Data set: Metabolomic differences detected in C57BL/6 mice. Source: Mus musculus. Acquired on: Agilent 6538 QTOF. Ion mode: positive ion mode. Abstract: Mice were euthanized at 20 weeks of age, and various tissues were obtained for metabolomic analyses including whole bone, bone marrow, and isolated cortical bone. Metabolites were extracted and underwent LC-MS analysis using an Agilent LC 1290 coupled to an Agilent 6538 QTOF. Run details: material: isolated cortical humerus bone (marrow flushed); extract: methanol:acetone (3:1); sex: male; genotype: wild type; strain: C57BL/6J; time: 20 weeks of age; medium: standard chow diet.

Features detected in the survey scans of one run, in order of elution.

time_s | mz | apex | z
1413 | 406.944 | 1.3e3 | -
1413 | 177.010 | 1.2e3 | -
1413 | 939.774 | 1.2e3 | -
1414 | 1314.734 | 2.2e3 | -
1414 | 252.959 | 2.0e3 | -
1414 | 163.125 | 1.9e3 | -
1414 | 1102.750 | 1.6e3 | -
1414 | 394.876 | 1.5e3 | -
1416 | 829.804 | 1.4e3 | -
1416 | 1018.823 | 1.2e3 | -
1417 | 176.062 | 4.6e3 | -
1417 | 598.842 | 2.6e3 | -
1417 | 567.882 | 2.4e3 | -
1417 | 291.116 | 2.3e3 | -
1417 | 1238.717 | 1.3e3 | -
1417 | 548.818 | 1.2e3 | -
1418 | 1101.759 | 1.3e3 | -
1420 | 437.190 | 3.4e3 | -
1420 | 354.892 | 2.2e3 | -
1420 | 641.825 | 1.4e3 | -
1420 | 486.371 | 1.2e3 | -
1421 | 162.992 | 4.9e3 | -
1421 | 447.901 | 2.9e3 | -
1421 | 1372.689 | 1.7e3 | -
1421 | 406.951 | 1.6e3 | -
1421 | 453.157 | 1.5e3 | -
1421 | 295.936 | 1.5e3 | -
1421 | 557.866 | 1.2e3 | -
1421 | 502.931 | 1.1e3 | -
1422 | 336.918 | 5.9e3 | -
1422 | 126.969 | 2.7e3 | -
1422 | 379.913 | 1.8e3 | -
1422 | 203.061 | 1.6e3 | -
1422 | 218.103 | 1.5e3 | -
1422 | 965.781 | 1.3e3 | -
1422 | 462.862 | 1.3e3 | -
1424 | 116.102 | 2.7e3 | -
1424 | 975.805 | 1.6e3 | -
1424 | 437.867 | 1.3e3 | -
1425 | 610.910 | 1.6e3 | -
1425 | 189.010 | 1.5e3 | -
1425 | 528.902 | 1.4e3 | -
1427 | 120.983 | 6.8e3 | -
1427 | 228.954 | 1.7e3 | -
1427 | 126.124 | 1.7e3 | -
1427 | 635.865 | 1.5e3 | -
1427 | 678.892 | 1.4e3 | -
1427 | 446.879 | 1.3e3 | -
1427 | 121.964 | 1.2e3 | -
1428 | 162.996 | 5.4e3 | -
1428 | 106.955 | 2.7e3 | -
1428 | 269.985 | 2.2e3 | -
1428 | 1058.771 | 1.7e3 | -
1428 | 499.894 | 1.6e3 | -
1428 | 149.110 | 1.4e3 | -
1429 | 966.761 | 1.3e3 | -
1429 | 1022.735 | 1.3e3 | -
1429 | 241.039 | 1.2e3 | -
1431 | 336.925 | 5.6e3 | -
1431 | 231.053 | 2.9e3 | -
1431 | 259.108 | 1.8e3 | -
1431 | 169.163 | 1.8e3 | -
1431 | 761.829 | 1.6e3 | -
1431 | 800.848 | 1.4e3 | -
1431 | 478.838 | 1.2e3 | -
1432 | 744.848 | 3.9e3 | -
1432 | 499.901 | 1.9e3 | -
1432 | 315.181 | 1.7e3 | -
1432 | 385.287 | 1.5e3 | -
1432 | 438.194 | 1.2e3 | -
1433 | 282.271 | 2.5e3 | -
1433 | 447.894 | 2.4e3 | -
1433 | 1016.792 | 1.8e3 | -
1433 | 190.039 | 1.7e3 | -
1433 | 108.903 | 1.5e3 | -
1433 | 1006.749 | 1.4e3 | -
1435 | 420.882 | 6.5e3 | -
1435 | 163.130 | 2.3e3 | -
1435 | 369.258 | 1.9e3 | -
1435 | 870.784 | 1.6e3 | -
1435 | 786.835 | 1.5e3 | -
1435 | 410.854 | 1.3e3 | -
1435 | 438.187 | 1.1e3 | -
1436 | 354.892 | 1.5e3 | -
1436 | 447.283 | 1.4e3 | -
1439 | 120.983 | 6.4e3 | -
1439 | 762.818 | 2.1e3 | -
1439 | 149.115 | 1.5e3 | -
1439 | 341.260 | 1.2e3 | -
1439 | 570.911 | 1.1e3 | -
1440 | 111.091 | 2.5e3 | -
1440 | 453.164 | 1.5e3 | -
1440 | 172.984 | 1.2e3 | -
1442 | 693.834 | 1.2e3 | -
1443 | 217.097 | 8.1e3 | -
1443 | 298.016 | 3.0e3 | -
1443 | 213.139 | 2.5e3 | -
1443 | 651.864 | 1.8e3 | -
1443 | 369.252 | 1.7e3 | -
1443 | 462.862 | 1.4e3 | -
